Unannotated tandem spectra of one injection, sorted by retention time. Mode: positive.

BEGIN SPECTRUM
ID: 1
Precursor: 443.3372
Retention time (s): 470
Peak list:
115.042;108
129.072;101
135.133;122
146.058;91
154.086;102
181.128;130
181.165;94
283.268;152
284.270;132
325.223;96
340.321;218
341.328;119
347.895;91
443.337;999
END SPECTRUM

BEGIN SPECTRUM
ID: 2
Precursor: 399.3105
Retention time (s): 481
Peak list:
95.088;121
114.070;89
124.120;88
124.997;92
141.093;97
155.114;94
173.093;180
184.074;85
257.184;95
285.109;211
308.037;86
333.030;89
334.301;89
399.309;999
END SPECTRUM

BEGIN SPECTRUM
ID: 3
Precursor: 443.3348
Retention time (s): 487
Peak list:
123.055;131
134.107;131
136.077;165
175.147;131
182.081;146
188.109;124
237.055;139
291.990;124
305.148;167
331.031;127
341.334;124
389.463;139
399.225;136
443.338;999
END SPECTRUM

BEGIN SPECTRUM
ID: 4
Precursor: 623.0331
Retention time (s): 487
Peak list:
204.973;280
219.765;213
248.984;255
264.269;235
307.005;210
331.955;227
393.976;467
415.974;232
475.992;297
477.986;750
540.008;515
541.014;266
558.016;330
623.034;999
END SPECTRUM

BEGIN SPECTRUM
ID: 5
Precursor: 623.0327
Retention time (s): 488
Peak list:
82.969;228
119.092;213
264.269;387
289.947;245
333.945;219
393.981;234
415.973;414
455.989;254
476.001;216
477.989;453
496.000;310
540.012;872
558.015;411
623.036;999
END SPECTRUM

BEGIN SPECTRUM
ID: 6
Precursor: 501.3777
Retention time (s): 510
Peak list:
103.886;113
123.117;115
145.051;116
148.124;109
151.076;109
152.045;131
177.121;107
195.068;122
199.058;129
211.100;124
223.099;111
225.141;107
263.251;100
501.379;999
END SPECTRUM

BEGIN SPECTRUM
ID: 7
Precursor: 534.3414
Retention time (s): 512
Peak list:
176.064;80
179.121;91
191.137;78
240.267;82
264.273;106
318.774;89
363.775;104
422.218;230
422.304;85
422.937;86
431.306;81
469.110;81
478.285;97
534.341;999
END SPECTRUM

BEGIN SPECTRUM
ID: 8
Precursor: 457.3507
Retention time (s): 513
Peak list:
117.960;139
137.097;116
155.070;122
193.239;135
230.140;160
235.048;127
265.180;112
367.343;112
397.261;127
411.241;148
437.378;118
455.293;156
455.325;127
457.349;999
END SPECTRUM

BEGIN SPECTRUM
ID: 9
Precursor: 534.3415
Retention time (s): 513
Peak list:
144.080;186
181.122;155
184.072;151
215.119;153
222.111;222
236.040;138
283.205;153
376.324;142
407.324;138
422.216;679
471.346;149
481.285;140
497.245;140
534.340;999
END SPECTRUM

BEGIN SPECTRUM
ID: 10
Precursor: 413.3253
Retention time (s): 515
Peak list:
123.117;64
153.057;70
158.174;83
166.060;69
184.080;115
191.048;67
202.120;70
258.279;64
264.129;77
264.274;72
266.090;72
269.193;79
356.280;68
413.322;999
END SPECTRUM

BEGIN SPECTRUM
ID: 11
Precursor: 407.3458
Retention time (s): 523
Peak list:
94.073;106
124.999;122
153.118;99
156.999;97
160.118;112
175.124;100
184.075;286
218.154;114
222.040;108
264.267;255
265.280;137
385.339;99
404.321;104
407.343;999
END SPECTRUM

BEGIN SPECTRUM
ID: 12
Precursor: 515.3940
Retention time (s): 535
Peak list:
68.882;138
107.052;172
143.097;136
165.061;156
191.106;167
205.125;207
248.098;136
257.270;167
340.336;140
379.125;145
391.097;143
419.465;176
456.302;147
515.391;999
END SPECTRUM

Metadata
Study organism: Homo sapiens
MS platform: maXis
Preparation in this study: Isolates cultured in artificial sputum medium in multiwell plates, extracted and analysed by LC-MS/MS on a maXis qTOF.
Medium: artificial sputum medium
Material: culture
Dataset: CF Strains ASM Media
